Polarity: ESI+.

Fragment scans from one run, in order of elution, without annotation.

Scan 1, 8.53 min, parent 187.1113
81.070: 0.03
83.085: 0.04
88.021: 0.15
91.054: 0.70
109.065: 0.11
115.054: 0.10
121.065: 0.04
129.070: 0.13
131.086: 0.04
145.101: 0.07
153.070: 0.06
155.085: 0.81
159.080: 0.10
159.117: 0.06
172.087: 0.03
187.111: 1.00

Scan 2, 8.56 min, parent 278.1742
91.054: 0.11
105.069: 0.03
117.070: 0.37
129.070: 0.04
155.085: 0.13
157.101: 0.03
159.081: 0.05
183.080: 0.06
187.111: 0.58
201.090: 0.05
215.107: 0.12
233.117: 1.00
243.137: 0.03
260.132: 0.04
261.149: 0.07

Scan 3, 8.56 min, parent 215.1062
81.070: 0.06
83.086: 0.06
91.054: 0.52
95.085: 0.23
105.070: 0.08
109.064: 0.15
111.044: 0.20
117.070: 0.37
119.085: 0.08
123.080: 0.07
129.069: 0.06
131.085: 0.14
132.890: 0.07
133.101: 0.14
145.101: 0.08
155.070: 0.21
155.085: 0.41
157.101: 0.08
159.116: 0.08
169.101: 0.19
173.096: 0.22
183.080: 0.17
187.075: 0.08
187.111: 0.22
197.059: 0.24
197.096: 0.12
197.132: 0.13
215.106: 1.00

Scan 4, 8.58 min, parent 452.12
138.127: 0.99
288.231: 0.07
290.247: 0.27
324.208: 0.05
416.142: 0.05
452.120: 1.00

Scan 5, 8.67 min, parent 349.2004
81.070: 0.26
93.070: 0.20
95.049: 0.17
95.085: 0.17
105.070: 0.20
107.086: 0.24
109.065: 0.22
109.101: 0.23
113.060: 0.27
119.085: 0.28
121.101: 0.23
131.085: 0.17
133.101: 0.22
135.080: 0.24
145.101: 0.25
147.080: 0.18
157.101: 0.20
159.116: 0.20
161.096: 0.19
171.117: 0.20
173.132: 0.21
201.127: 0.16
271.168: 0.19
285.184: 0.32
303.195: 0.19
313.179: 0.31
331.190: 0.55
349.200: 1.00

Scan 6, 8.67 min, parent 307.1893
93.070: 0.07
95.086: 0.10
97.065: 0.08
99.044: 1.00
107.085: 0.11
109.065: 0.09
109.101: 0.10
111.080: 0.12
119.085: 0.08
121.101: 0.07
133.101: 0.08
135.080: 0.07
139.075: 0.07
145.101: 0.11
159.117: 0.11
163.112: 0.07
169.122: 0.09
173.096: 0.07
187.112: 0.09
205.122: 0.07
215.106: 0.07
243.174: 0.12
247.169: 0.09
249.148: 0.13
261.183: 0.14
271.168: 0.15
289.178: 0.23
307.188: 0.54

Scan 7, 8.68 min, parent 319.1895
81.070: 0.19
93.070: 0.20
95.085: 0.27
105.070: 0.18
107.085: 0.28
109.064: 0.17
109.101: 0.21
119.086: 0.22
121.101: 0.29
133.101: 0.21
135.080: 0.19
145.101: 0.25
147.117: 0.21
157.101: 0.25
159.117: 0.22
171.116: 0.20
173.132: 0.18
185.132: 0.18
187.112: 0.18
199.111: 0.18
255.174: 0.25
273.149: 0.18
273.184: 0.42
283.169: 0.33
287.163: 0.19
301.143: 0.24
301.179: 0.75
319.189: 1.00

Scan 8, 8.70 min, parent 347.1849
81.070: 0.19
83.049: 0.14
93.070: 0.14
95.086: 0.17
105.070: 0.21
107.085: 0.18
109.065: 0.14
109.101: 0.12
119.085: 0.20
121.101: 0.19
131.085: 0.12
133.101: 0.18
135.080: 0.17
145.101: 0.13
147.117: 0.13
159.117: 0.17
171.116: 0.13
173.132: 0.15
195.116: 0.13
213.127: 0.12
223.148: 0.14
283.169: 0.27
301.180: 0.25
311.163: 0.23
315.157: 0.25
329.174: 0.56
329.211: 0.13
347.183: 1.00

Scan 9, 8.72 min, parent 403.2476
81.070: 0.28
91.054: 0.24
93.070: 0.36
95.085: 1.00
105.070: 0.39
107.085: 0.48
109.064: 0.43
109.101: 0.55
119.085: 0.49
121.101: 0.26
123.080: 0.38
131.085: 0.25
133.101: 0.96
135.080: 0.29
137.096: 0.44
145.101: 0.27
147.081: 0.25
149.096: 0.27
151.075: 0.30
157.101: 0.24
159.117: 0.24
161.096: 0.24
161.133: 0.34
169.086: 0.44
367.227: 0.27
385.196: 0.43
385.241: 0.34
403.249: 0.56

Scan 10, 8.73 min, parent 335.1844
81.070: 0.23
95.085: 0.36
97.065: 0.23
105.070: 0.27
107.085: 0.32
109.065: 0.25
109.101: 0.26
119.085: 0.30
121.101: 0.31
133.101: 0.33
135.080: 0.27
145.101: 0.25
147.117: 0.24
157.102: 0.21
159.117: 0.34
171.116: 0.24
173.132: 0.23
187.111: 0.23
235.089: 0.27
257.153: 0.28
271.169: 0.42
289.179: 0.37
299.163: 0.30
299.200: 0.25
317.134: 0.21
317.174: 0.57
317.211: 0.39
335.183: 1.00

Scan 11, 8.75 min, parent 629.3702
214.159: 0.14
229.182: 0.08
256.206: 0.06
324.268: 0.03
461.352: 0.07
531.390: 0.03
575.381: 0.06
593.395: 1.00
629.374: 0.31

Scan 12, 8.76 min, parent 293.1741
85.065: 0.24
95.085: 0.52
105.070: 0.23
107.085: 0.31
109.101: 0.26
119.085: 0.40
121.101: 0.36
133.101: 0.33
135.080: 0.30
145.101: 0.33
147.117: 0.27
149.096: 0.27
153.055: 0.27
159.080: 0.25
159.117: 0.25
173.096: 0.24
173.132: 0.28
175.111: 0.23
187.111: 0.31
187.148: 0.27
215.143: 0.29
229.159: 0.33
233.153: 0.52
247.169: 0.44
257.153: 0.37
275.164: 1.00
275.198: 0.27
293.173: 0.89

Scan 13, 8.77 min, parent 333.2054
93.070: 0.24
95.085: 0.35
105.070: 0.24
107.085: 0.23
109.065: 0.20
109.101: 0.24
119.086: 0.23
133.101: 0.21
135.081: 0.23
145.101: 0.34
147.117: 0.20
149.096: 0.19
157.101: 0.20
159.116: 0.39
171.117: 0.23
173.133: 0.24
213.127: 0.21
269.154: 0.22
269.188: 0.24
273.184: 0.26
287.164: 0.21
287.200: 0.37
297.148: 0.19
297.185: 0.31
301.143: 0.19
315.157: 0.23
315.195: 0.72
333.205: 1.00

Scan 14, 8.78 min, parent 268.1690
145.089: 0.08
146.096: 0.03
158.096: 0.10
159.104: 0.15
160.112: 0.03
172.112: 0.03
174.128: 0.84
268.169: 1.00

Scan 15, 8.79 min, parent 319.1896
81.070: 0.18
83.049: 0.21
93.070: 0.19
95.085: 0.21
105.070: 0.18
107.086: 0.27
109.065: 0.17
109.101: 0.20
119.085: 0.21
121.101: 0.21
123.080: 0.16
133.101: 0.21
145.101: 0.25
157.049: 0.16
157.101: 0.24
159.116: 0.18
171.116: 0.21
173.132: 0.18
185.132: 0.17
217.122: 0.16
227.143: 0.19
255.174: 0.18
259.168: 0.23
273.184: 0.34
283.169: 0.28
301.143: 0.19
301.179: 0.54
319.189: 1.00

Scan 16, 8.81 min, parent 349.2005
95.085: 0.26
107.085: 0.33
145.101: 0.26
157.101: 0.24
159.117: 0.20
171.116: 0.21
173.096: 0.20
183.117: 0.21
185.132: 0.23
187.111: 0.21
193.086: 0.36
197.132: 0.23
203.106: 0.40
211.148: 0.29
219.101: 0.45
221.117: 0.33
229.122: 0.35
247.096: 0.25
257.153: 0.84
265.106: 0.22
267.174: 0.20
271.169: 0.22
275.164: 0.27
285.184: 0.51
303.195: 0.30
313.179: 0.52
331.190: 0.75
349.200: 1.00

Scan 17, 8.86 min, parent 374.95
220.983: 0.26
222.981: 0.27
245.079: 0.05
301.899: 1.00
374.952: 0.07

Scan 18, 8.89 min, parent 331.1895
83.049: 0.07
95.085: 0.08
107.085: 0.08
109.101: 0.32
111.117: 0.31
119.085: 0.08
131.085: 0.07
133.101: 0.07
145.101: 0.09
159.080: 0.29
169.101: 0.07
171.080: 0.08
171.116: 0.07
183.116: 0.07
185.096: 0.14
197.133: 0.07
199.112: 0.09
203.070: 0.14
213.127: 0.07
225.164: 0.11
229.122: 0.08
267.173: 0.13
269.189: 0.14
271.169: 0.08
285.184: 0.15
295.168: 0.11
313.179: 0.37
331.188: 1.00

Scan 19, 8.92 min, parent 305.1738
93.070: 0.13
95.085: 0.15
105.070: 0.14
107.085: 0.23
109.065: 0.49
113.060: 0.35
114.063: 0.27
119.085: 0.16
121.065: 0.14
121.101: 0.18
135.080: 0.16
145.101: 0.15
149.096: 0.13
157.101: 0.15
159.117: 0.22
161.096: 0.13
171.116: 0.18
173.132: 0.13
185.132: 0.15
203.106: 0.15
227.143: 0.18
241.159: 0.14
245.153: 0.24
259.169: 0.24
269.153: 0.19
287.163: 0.46
287.200: 0.17
305.174: 1.00

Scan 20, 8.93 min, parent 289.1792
81.070: 0.09
95.085: 0.12
105.070: 0.11
107.085: 0.09
109.065: 0.12
119.085: 0.11
121.101: 0.11
133.101: 0.12
145.101: 0.12
149.060: 0.29
149.096: 0.09
151.075: 0.22
157.101: 0.11
159.116: 0.11
171.117: 0.13
173.132: 0.09
187.112: 0.15
189.127: 0.11
191.106: 0.12
201.127: 0.10
213.127: 0.12
229.159: 0.14
231.137: 0.11
243.137: 0.09
243.174: 0.16
271.133: 0.10
271.168: 0.57
289.179: 1.00

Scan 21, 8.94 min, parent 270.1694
107.085: 0.04
119.085: 0.04
121.101: 0.16
123.080: 0.13
133.101: 0.05
137.096: 0.10
149.096: 0.05
149.132: 0.04
161.132: 0.21
165.091: 0.04
167.107: 0.06
176.143: 0.03
177.091: 0.05
179.070: 0.08
189.127: 0.03
193.122: 0.04
195.101: 0.05
207.138: 0.03
217.122: 0.26
235.133: 0.19
235.169: 0.08
253.143: 1.00
270.171: 0.10

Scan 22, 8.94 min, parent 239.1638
81.070: 0.07
85.065: 0.37
93.070: 0.07
95.085: 0.10
99.044: 0.06
105.033: 0.09
105.069: 0.05
107.085: 0.09
109.065: 0.21
109.101: 0.40
119.086: 0.08
121.101: 0.06
123.080: 0.09
133.101: 0.09
135.080: 0.06
137.096: 0.57
147.116: 0.05
151.075: 0.16
155.106: 0.06
161.096: 0.06
163.075: 0.07
165.091: 0.07
179.107: 0.25
193.122: 0.45
193.158: 0.08
221.119: 0.06
221.153: 0.51
239.164: 1.00

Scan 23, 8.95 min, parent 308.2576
81.070: 0.03
84.081: 0.42
93.070: 0.02
95.085: 0.03
105.070: 0.03
107.085: 0.03
119.085: 0.03
133.101: 0.01
135.080: 0.03
138.128: 0.03
145.101: 0.01
159.117: 0.01
164.144: 0.01
171.117: 0.01
182.154: 0.16
245.153: 0.05
255.174: 0.01
272.172: 0.05
273.148: 0.05
273.184: 0.03
290.181: 0.03
290.247: 0.10
291.159: 0.05
291.194: 0.03
308.258: 1.00

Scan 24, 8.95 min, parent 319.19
93.070: 0.17
95.049: 0.17
95.085: 0.27
105.070: 0.20
107.085: 0.24
109.065: 0.19
109.101: 0.19
119.085: 0.18
121.101: 0.23
131.086: 0.17
133.101: 0.22
135.080: 0.21
145.101: 0.26
147.117: 0.18
149.096: 0.16
157.101: 0.21
159.117: 0.23
161.096: 0.16
171.116: 0.28
185.132: 0.17
187.111: 0.17
199.111: 0.16
255.173: 0.21
259.169: 0.17
273.184: 0.28
283.168: 0.25
301.179: 0.55
319.189: 1.00

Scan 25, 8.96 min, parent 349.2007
81.070: 0.17
93.070: 0.16
95.085: 0.18
105.070: 0.18
107.085: 0.27
109.064: 0.17
109.101: 0.18
119.085: 0.24
121.101: 0.19
123.080: 0.17
133.101: 0.17
135.080: 0.15
145.101: 0.25
149.096: 0.16
151.075: 0.15
159.117: 0.26
173.132: 0.16
185.096: 0.16
187.112: 0.15
233.117: 0.70
271.170: 0.17
285.184: 0.24
289.178: 0.15
303.195: 0.18
311.161: 0.20
313.178: 0.27
331.189: 0.38
349.199: 1.00

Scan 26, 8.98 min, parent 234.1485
93.057: 0.08
94.065: 0.10
95.085: 0.11
104.049: 0.06
113.096: 0.03
118.065: 0.08
122.060: 0.10
132.081: 0.13
146.096: 0.19
159.104: 0.06
188.143: 0.87
206.154: 1.00
234.148: 0.11

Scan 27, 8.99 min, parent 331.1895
81.070: 0.06
93.070: 0.07
95.085: 0.06
105.070: 0.10
107.085: 0.09
109.064: 0.06
109.101: 0.07
119.086: 0.08
121.101: 0.06
123.080: 0.08
131.085: 0.06
133.101: 0.09
135.080: 0.07
145.101: 0.11
147.117: 0.06
157.101: 0.09
161.096: 0.06
171.117: 0.07
183.116: 0.07
229.122: 0.06
253.157: 0.06
267.173: 0.09
271.168: 0.10
285.183: 0.12
295.168: 0.09
313.142: 0.06
313.178: 0.24
331.188: 1.00

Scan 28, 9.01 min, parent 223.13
149.023: 1.00
177.054: 0.21
223.132: 0.11

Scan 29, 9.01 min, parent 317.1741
81.070: 0.09
93.070: 0.09
107.085: 0.13
109.101: 0.09
119.085: 0.12
121.101: 0.09
133.101: 0.17
137.060: 0.09
145.101: 0.09
147.080: 0.09
147.117: 0.09
157.101: 0.09
159.116: 0.10
161.096: 0.09
171.117: 0.10
173.096: 0.09
173.133: 0.08
185.132: 0.08
197.132: 0.08
211.149: 0.09
225.162: 0.08
253.158: 0.10
257.153: 0.15
271.169: 0.18
281.153: 0.09
299.163: 0.24
299.200: 0.10
317.173: 1.00

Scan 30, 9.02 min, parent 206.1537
88.021: 0.06
93.057: 0.15
94.065: 0.14
104.049: 0.09
116.053: 0.13
118.065: 0.14
130.065: 0.04
132.080: 0.20
146.096: 0.24
158.096: 0.06
159.104: 0.10
188.106: 0.03
188.143: 1.00
206.154: 0.77
